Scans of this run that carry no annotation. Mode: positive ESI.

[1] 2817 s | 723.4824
**top (> 50 %)** 540.4734
**high (20–50 %)** 664.4654
**mid (5–20 %)** 146.9814 / 184.0730
**low (≤ 5 %)** 500.4791

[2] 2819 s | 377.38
**top (> 50 %)** 359.4202 / 377.3765
**high (20–50 %)** 167.1225
**mid (5–20 %)** 97.0635 / 111.1253 / 123.1265 / 149.1194 / 177.1952 / 191.1907 / 233.2137
**low (≤ 5 %)** 99.1337 / 107.1292 / 135.1784 / 153.1880 / 163.1644 / 205.1684 / 275.3405 / 293.2874 / 360.3425

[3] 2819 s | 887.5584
**top (> 50 %)** 283.0183
**high (20–50 %)** 184.0730 / 227.1995 / 255.2308 / 283.2625 / 341.3038 / 605.5469
**mid (5–20 %)** 98.8682 / 133.0848 / 204.7772 / 284.0172 / 287.2376 / 311.2938 / 325.3848 / 343.2619 / 366.7048 / 391.7112 / 529.9854 / 583.0909 / 627.5262 / 656.1667

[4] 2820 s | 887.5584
**top (> 50 %)** 627.5066
**mid (5–20 %)** 255.2455 / 283.1510 / 702.6307 / 869.6877
**low (≤ 5 %)** 227.2245 / 343.2176 / 628.3680

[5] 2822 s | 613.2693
**top (> 50 %)** 596.1093
**high (20–50 %)** 239.2105
**mid (5–20 %)** 339.9629 / 557.3936 / 594.6631

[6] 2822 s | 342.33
**top (> 50 %)** 282.3148
**low (≤ 5 %)** 314.3041

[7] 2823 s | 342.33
**top (> 50 %)** 282.3427
**low (≤ 5 %)** 324.3810

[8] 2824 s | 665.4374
**top (> 50 %)** 541.4761 / 647.4186
**high (20–50 %)** 146.9814 / 419.3987 / 495.2643 / 497.2336 / 535.2930 / 540.4723 / 551.3295 / 553.2964 / 591.3563
**mid (5–20 %)** 149.0595 / 184.0753 / 207.1376 / 227.1995 / 433.4144 / 479.2344 / 496.2733 / 497.2925 / 533.4624 / 552.3459 / 607.3871 / 609.3295
**low (≤ 5 %)** 111.1468 / 116.0158 / 171.1368 / 347.2642 / 474.4345

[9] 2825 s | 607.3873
**top (> 50 %)** 495.2642
**mid (5–20 %)** 439.2018 / 551.3276

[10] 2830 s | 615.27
**top (> 50 %)** 598.0799
**mid (5–20 %)** 239.1925 / 342.0450 / 596.6790
**low (≤ 5 %)** 340.2041 / 559.3936

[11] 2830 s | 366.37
**top (> 50 %)** 366.3740
**high (20–50 %)** 349.3457
**mid (5–20 %)** 95.0850 / 97.1006 / 109.1008 / 111.1164 / 114.0909 / 149.1321 / 331.3351
**low (≤ 5 %)** 100.0753 / 121.1008 / 123.1166 / 125.1321 / 128.1066 / 135.1165 / 139.1116 / 142.1222 / 156.1378 / 163.1478 / 170.1535 / 184.1692 / 198.1845 / 212.2006 / 226.2158 / 240.2323 / 254.2475 / 268.2634 / 282.2785

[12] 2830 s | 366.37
**top (> 50 %)** 349.3996
**high (20–50 %)** 331.3674
**mid (5–20 %)** 212.2654 / 240.2831 / 254.2574 / 268.3127 / 282.2740 / 296.2773 / 310.3870 / 348.3943
**low (≤ 5 %)** 198.1853 / 226.2449

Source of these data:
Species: Homo sapiens
Mass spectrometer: LTQ Orbitrap Velos
This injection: treatment: mock infection; extract: MPLEx chloroform phase (lipids); material: primary human microvascular endothelial cells; time: 48 h; method: lipidomics, positive mode, HSS T3 column, LTQ Orbitrap Velos
Project: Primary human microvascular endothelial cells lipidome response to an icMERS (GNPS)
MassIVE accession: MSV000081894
